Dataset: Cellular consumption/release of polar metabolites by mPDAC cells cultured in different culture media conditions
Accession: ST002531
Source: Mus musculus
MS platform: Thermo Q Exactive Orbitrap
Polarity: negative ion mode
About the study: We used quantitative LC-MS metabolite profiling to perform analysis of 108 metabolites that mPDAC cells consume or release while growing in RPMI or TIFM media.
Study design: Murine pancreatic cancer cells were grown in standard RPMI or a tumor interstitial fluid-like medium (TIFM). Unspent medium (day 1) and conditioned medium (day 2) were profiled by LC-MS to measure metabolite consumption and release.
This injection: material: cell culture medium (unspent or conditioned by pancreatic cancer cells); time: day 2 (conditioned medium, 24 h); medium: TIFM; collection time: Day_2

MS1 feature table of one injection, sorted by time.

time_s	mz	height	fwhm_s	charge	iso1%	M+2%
595	159.417	3.4e4	40	-	-	-
595	350.358	3.2e4	25	-	-	-
595	232.614	2.7e4	51	-	-	-
595	113.226	2.2e4	35	-	-	-
595	86.021	2.2e4	19	-	-	-
597	164.001	2.3e5	21	-	-	-
597	499.055	1.8e5	15	1	15	27
597	752.094	1.0e5	12	-	-	-
597	880.112	5.9e4	12	-	-	-
597	188.106	4.9e4	9	-	-	-
597	865.189	4.7e4	11	-	-	-
597	754.090	3.9e4	12	-	-	-
597	94.972	3.6e4	17	-	-	-
597	84.012	3.5e4	8	-	-	-
597	555.109	3.5e4	15	-	-	-
597	250.849	3.2e4	7	-	-	-
597	115.602	3.0e4	51	-	-	-
597	97.989	2.5e4	32	-	-	-
597	104.414	2.4e4	42	-	-	-
597	119.946	2.3e4	25	-	-	-
597	79.106	2.2e4	33	-	-	-
597	176.458	2.2e4	31	-	-	-
597	74.844	2.1e4	30	-	-	-
598	125.005	1.4e5	15	-	-	-
598	254.024	9.6e4	12	-	-	-
598	207.991	8.9e4	16	-	-	-
598	624.073	8.0e4	15	-	-	-
598	80.966	6.7e4	41	-	-	-
598	423.925	6.0e4	8	-	-	-
598	755.096	5.7e4	11	-	-	-
598	75.009	4.3e4	45	-	-	-
598	777.077	4.0e4	14	-	-	-
598	649.057	4.0e4	15	-	-	-
598	626.069	3.8e4	12	-	-	-
598	879.105	3.5e4	9	-	-	-
598	751.087	3.4e4	8	-	-	-
598	464.209	2.3e4	13	-	-	-
598	116.036	2.2e4	11	-	-	-
598	95.026	2.2e4	11	-	-	-
598	98.784	2.1e4	12	-	-	-
599	128.011	1.2e5	17	-	-	-
599	255.031	1.1e5	14	-	-	-
599	877.109	7.3e4	9	-	-	-
599	630.080	6.7e4	12	-	-	-
599	637.884	6.1e4	21	-	-	-
599	82.030	4.8e4	26	-	-	-
599	159.534	3.5e4	50	-	-	-
599	224.228	3.0e4	9	-	-	-
599	104.055	2.9e4	25	-	-	-
599	360.118	2.9e4	27	-	-	-
599	340.986	2.9e4	8	-	-	-
599	210.995	2.8e4	19	-	-	-
599	527.044	2.6e4	9	-	-	-
599	185.966	2.6e4	19	-	-	-
599	85.250	2.1e4	20	-	-	-
600	627.077	1.0e5	14	-	-	-
600	423.938	9.1e4	11	-	-	-
600	256.063	7.0e4	14	-	-	-
600	167.005	5.9e4	18	-	-	-
600	637.897	5.6e4	7	-	-	-
600	505.062	5.3e4	17	-	-	-
600	504.054	3.7e4	6	-	-	-
600	652.060	3.5e4	8	-	-	-
600	271.316	3.4e4	7	-	-	-
600	126.998	2.8e4	8	-	-	-
600	472.162	2.1e4	12	-	-	-
600	115.934	2.0e4	11	-	-	-
601	127.017	9.5e4	14	-	-	-
601	458.183	4.8e4	14	-	-	-
601	130.088	3.3e4	14	-	-	-
601	180.118	3.1e4	8	-	-	-
601	219.997	2.5e4	19	-	-	-
601	163.989	2.5e4	38	-	-	-
601	117.050	2.3e4	7	-	-	-
602	245.090	1.6e5	15	-	-	-
602	113.037	1.3e5	15	-	-	-
602	94.984	8.9e4	19	-	-	-
602	134.867	5.3e4	18	-	-	-
602	163.036	4.6e4	22	-	-	-
602	85.205	2.5e4	12	-	-	-
602	316.078	2.3e4	7	-	-	-
602	114.057	2.3e4	17	-	-	-
604	111.010	1.0e5	13	-	-	-
604	320.097	9.2e4	9	-	-	-
604	313.074	9.1e4	7	-	-	-
604	144.068	6.4e4	14	-	-	-
604	311.112	3.0e4	15	-	-	-
604	341.982	2.8e4	17	-	-	-
604	543.019	2.5e4	9	-	-	-
604	144.039	2.1e4	7	-	-	-
605	401.950	6.7e4	13	-	-	-
605	100.041	6.6e4	41	-	-	-
605	197.086	6.0e4	8	-	-	-
605	177.071	5.0e4	11	-	-	-
605	419.960	3.5e4	17	-	-	-
605	121.110	2.2e4	5	-	-	-
606	274.010	1.3e5	20	-	-	-
606	173.011	9.2e4	14	-	-	-
606	205.037	8.4e4	14	-	-	-
606	132.925	7.0e4	15	-	-	-
606	77.015	4.9e4	8	-	-	-
606	91.031	4.2e4	14	-	-	-
606	399.025	3.3e4	15	-	-	-
606	323.101	3.3e4	7	-	-	-
606	668.099	2.4e4	6	-	-	-
606	449.169	2.2e4	8	-	-	-
607	194.078	2.2e5	12	-	-	-
607	145.052	6.4e4	14	-	-	-
607	166.064	5.8e4	8	-	-	-
607	150.088	4.4e4	15	-	-	-
607	170.047	4.3e4	12	-	-	-
607	164.985	3.6e4	20	-	-	-
607	421.008	3.1e4	6	-	-	-
607	142.918	3.0e4	14	-	-	-
607	168.701	2.8e4	12	-	-	-
607	162.050	2.7e4	12	-	-	-
607	136.864	2.6e4	14	-	-	-
607	341.034	2.5e4	6	-	-	-
607	171.068	2.2e4	13	-	-	-
608	301.978	9.2e4	14	1	26	-
608	369.048	5.7e4	8	-	-	-
608	115.041	5.2e4	38	-	-	-
608	377.949	5.2e4	13	-	-	-
608	362.024	4.3e4	11	-	-	-
608	275.120	2.8e4	14	-	-	-
608	216.038	2.2e4	14	-	-	-
610	378.957	1.1e5	12	1	16	-
610	302.975	9.0e4	14	-	-	-
610	277.966	3.2e4	11	-	-	-
610	418.004	3.0e4	12	-	-	-
610	74.994	2.9e4	15	-	-	-
610	181.047	2.6e4	14	-	-	-
611	116.930	1.3e5	13	-	-	-
611	124.004	1.1e5	8	-	-	-
611	305.014	8.3e4	14	-	-	-
611	292.894	3.5e4	6	-	-	-
611	357.942	2.8e4	13	-	-	-
611	269.966	2.2e4	5	-	-	-
612	174.956	2.0e5	12	-	-	-
612	313.933	9.1e4	12	1	17	-
612	272.885	5.6e4	13	-	-	-
612	453.931	4.1e4	10	-	-	-
612	94.990	4.0e4	7	-	-	-
612	175.063	4.0e4	18	-	-	-
612	237.952	3.6e4	13	-	-	-
612	411.093	3.5e4	12	-	-	-
612	106.042	3.4e4	9	-	-	-
612	155.948	2.6e4	10	-	-	-
612	229.973	2.4e4	9	-	-	-
612	75.070	2.1e4	6	-	-	-
612	227.131	2.0e4	8	-	-	-
613	154.949	2.5e5	11	-	-	-
613	286.914	1.7e5	12	-	-	-
613	270.105	1.3e5	17	-	-	-
613	136.044	8.3e4	5	-	-	-
613	288.911	8.3e4	11	-	-	-
613	319.030	7.8e4	12	-	-	-
613	254.884	7.3e4	13	-	-	-
613	310.905	6.5e4	11	1	26	-
613	225.101	6.3e4	12	-	-	-
613	252.886	5.9e4	12	-	-	-
613	225.112	5.3e4	8	-	-	-
613	138.060	4.8e4	8	-	-	-
613	94.985	4.6e4	7	-	-	-
613	258.923	4.3e4	33	-	-	-
613	94.992	4.0e4	17	-	-	-
613	212.930	3.0e4	7	-	-	-
613	251.034	2.7e4	5	-	-	-
613	175.026	2.7e4	12	-	-	-
613	81.046	2.4e4	6	-	-	-
613	364.892	2.2e4	6	-	-	-
614	194.908	2.6e5	18	-	-	-
614	287.111	2.0e5	8	-	-	-
614	284.101	1.5e5	8	-	-	-
614	279.002	1.1e5	6	-	-	-
614	209.936	9.7e4	13	-	-	-
614	239.142	8.0e4	113	-	-	-
614	233.926	6.2e4	11	-	-	-
614	236.955	5.3e4	11	-	-	-
614	211.933	4.5e4	12	-	-	-
614	254.044	4.3e4	8	-	-	-
614	115.004	4.2e4	7	-	-	-
614	195.908	4.1e4	14	-	-	-
614	336.901	3.4e4	13	-	-	-
614	234.923	3.4e4	12	-	-	-
614	324.047	3.1e4	9	-	-	-
614	166.959	3.0e4	12	-	-	-
614	78.919	2.7e4	13	-	-	-
614	227.080	2.3e4	8	-	-	-
614	292.203	2.0e4	17	-	-	-
615	217.085	2.4e5	12	1	17	-
615	282.012	1.5e5	7	1	25	-
615	358.991	1.4e5	6	-	-	-
615	283.010	1.2e5	7	-	-	-
615	265.085	9.9e4	12	-	-	-
615	355.981	9.7e4	7	-	-	-
615	247.992	8.9e4	9	-	-	-
615	249.999	7.9e4	7	-	-	-
615	280.000	6.7e4	6	-	-	-
615	293.131	5.9e4	6	-	-	-
